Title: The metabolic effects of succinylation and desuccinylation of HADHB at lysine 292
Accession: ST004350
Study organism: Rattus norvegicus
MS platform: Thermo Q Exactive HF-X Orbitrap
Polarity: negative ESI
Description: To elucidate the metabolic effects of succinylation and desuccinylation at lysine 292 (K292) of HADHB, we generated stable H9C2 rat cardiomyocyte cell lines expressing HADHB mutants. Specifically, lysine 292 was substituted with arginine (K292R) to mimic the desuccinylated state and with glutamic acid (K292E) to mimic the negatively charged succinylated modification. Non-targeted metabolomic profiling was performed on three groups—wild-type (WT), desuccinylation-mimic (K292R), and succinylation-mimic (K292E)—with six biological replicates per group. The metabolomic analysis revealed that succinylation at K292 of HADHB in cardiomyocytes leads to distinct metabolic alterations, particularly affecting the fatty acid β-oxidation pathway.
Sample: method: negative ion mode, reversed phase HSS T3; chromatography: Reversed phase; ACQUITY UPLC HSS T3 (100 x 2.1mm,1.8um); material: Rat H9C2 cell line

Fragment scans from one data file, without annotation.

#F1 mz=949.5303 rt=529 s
strong (>30%): 78.958 241.011
medium (5-30%): 283.262 152.995 96.969 301.016 284.268 96.959 109.065 339.077

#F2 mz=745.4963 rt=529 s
strong (>30%): 78.958 279.232 255.232 152.994 59.013
medium (5-30%): 281.247 141.015 168.042 253.218 301.016

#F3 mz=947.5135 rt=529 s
strong (>30%): 78.958 152.995 283.263
medium (5-30%): 241.011 301.022 96.968 141.016 281.246 255.232 284.268

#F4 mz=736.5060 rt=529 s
strong (>30%): 78.958 227.202 168.042
medium (5-30%): 59.013 255.232 152.995 228.205 685.526 283.262 301.218

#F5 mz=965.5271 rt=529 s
strong (>30%): 78.958 241.012 283.263 152.995
medium (5-30%): 96.968 281.246 301.011 284.268 109.065 87.007

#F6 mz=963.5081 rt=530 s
strong (>30%): 78.958 152.995 283.263
medium (5-30%): 241.012 301.022 96.968 284.268 96.959 230.759 230.789

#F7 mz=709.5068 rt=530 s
strong (>30%): 78.958 168.043
medium (5-30%): 152.995 59.013 283.262 83.049 96.968 659.512 255.232 301.033

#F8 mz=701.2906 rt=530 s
strong (>30%): 78.958 152.994
medium (5-30%): 168.042 96.968 59.013 241.012 283.261 303.231 122.983 101.023

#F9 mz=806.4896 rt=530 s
strong (>30%): 78.958 255.232 152.995 283.263 116.927
medium (5-30%): 96.968 301.016 59.013 256.238 281.246

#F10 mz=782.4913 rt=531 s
strong (>30%): 255.232 78.958 152.995
medium (5-30%): 59.013 96.968 283.262 301.005 303.232 256.238 281.246

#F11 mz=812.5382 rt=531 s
strong (>30%): 78.958 59.013 152.995
medium (5-30%): 303.232 227.203 300.999 253.217 96.969 277.214 283.262

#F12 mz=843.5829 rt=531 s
strong (>30%): 59.013 78.958 141.015
medium (5-30%): 152.995 301.027 96.968 255.232 279.232 283.262 281.246

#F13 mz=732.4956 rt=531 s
strong (>30%): 78.958 168.043
medium (5-30%): 659.514 59.013 152.995 96.968
weak (<5%): 301.022 255.232 217.004

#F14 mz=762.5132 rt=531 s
strong (>30%): 78.958 168.043
medium (5-30%): 253.218 227.200 59.013 255.233 687.542 688.548 152.994
weak (<5%): 169.046

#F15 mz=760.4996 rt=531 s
strong (>30%): 78.958 168.042
medium (5-30%): 685.529 686.533 59.013
weak (<5%): 687.537

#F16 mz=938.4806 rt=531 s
strong (>30%): 78.958 301.022 152.995 87.007
medium (5-30%): 96.959 283.262 96.969 241.012 255.232 837.848

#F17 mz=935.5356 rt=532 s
strong (>30%): 78.958
medium (5-30%): 96.959 152.995 241.012 301.027 283.262 96.968 255.232 311.805 234.974

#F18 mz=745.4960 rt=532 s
strong (>30%): 78.958 279.232 59.013 301.022 152.995
medium (5-30%): 255.232 281.246 168.043 96.968 253.217

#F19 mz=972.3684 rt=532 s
strong (>30%): 78.958
medium (5-30%): 96.968 301.033 152.995 96.959 339.077 312.943 158.925 255.232 413.816

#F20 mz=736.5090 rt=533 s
strong (>30%): 78.958 227.202 168.042
medium (5-30%): 59.013 152.995 255.232 301.016 686.533 61.988 685.530

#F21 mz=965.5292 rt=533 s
strong (>30%): 78.958 301.011 241.012
medium (5-30%): 96.968 283.262 152.995 720.558 723.494 281.251 94.054

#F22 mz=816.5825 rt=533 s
strong (>30%): 279.232 116.927 78.958 59.013 255.233
medium (5-30%): 301.033 152.995 253.217 294.145 64.904

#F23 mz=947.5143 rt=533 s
strong (>30%): 78.958 152.995
medium (5-30%): 301.027 919.018 391.899 241.012 152.883 275.165

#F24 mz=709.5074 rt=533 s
strong (>30%): 78.958 168.043
medium (5-30%): 152.995 301.005 659.512 59.013 96.968 116.928 83.049 186.865

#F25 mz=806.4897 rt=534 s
strong (>30%): 255.232 78.958 152.995 116.927 301.022 283.262
medium (5-30%): 96.968 59.013 117.927 343.942

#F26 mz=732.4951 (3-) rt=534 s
strong (>30%): 659.514 168.043
medium (5-30%): 152.995 301.027 217.001 281.246
weak (<5%): 327.232 255.232 301.218 283.262

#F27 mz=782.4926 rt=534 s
strong (>30%): 78.958 255.231 152.995 301.011
medium (5-30%): 59.013 544.948 283.262 267.001 142.009 61.987

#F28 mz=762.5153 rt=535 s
strong (>30%): 78.958 168.043
medium (5-30%): 253.217 255.232 227.203 59.013 61.987 687.539 152.995 281.246

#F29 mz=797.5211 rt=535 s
strong (>30%): 96.968 78.958
medium (5-30%): 300.999 301.033 152.995 116.927 476.877 442.000

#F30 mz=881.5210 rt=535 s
strong (>30%): 78.958 152.995 301.022 255.232 241.012
medium (5-30%): 96.968 96.959 61.987 279.232 843.553

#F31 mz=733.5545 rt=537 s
strong (>30%): 78.958 168.043
medium (5-30%): 659.508 301.027 59.013 61.987 96.968 300.994
weak (<5%): 134.046 312.901

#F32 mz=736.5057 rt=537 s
strong (>30%): 78.958 168.043
medium (5-30%): 227.203 61.987 301.016 255.232 59.013 116.928 301.218 283.262

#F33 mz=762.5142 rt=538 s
strong (>30%): 78.958 168.043
medium (5-30%): 61.987 253.217 255.232 227.203 301.022 59.013 687.539 158.938

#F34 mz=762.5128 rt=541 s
strong (>30%): 78.958 168.043 59.013
medium (5-30%): 253.217 61.987 227.203 255.232 300.999 158.938 141.935
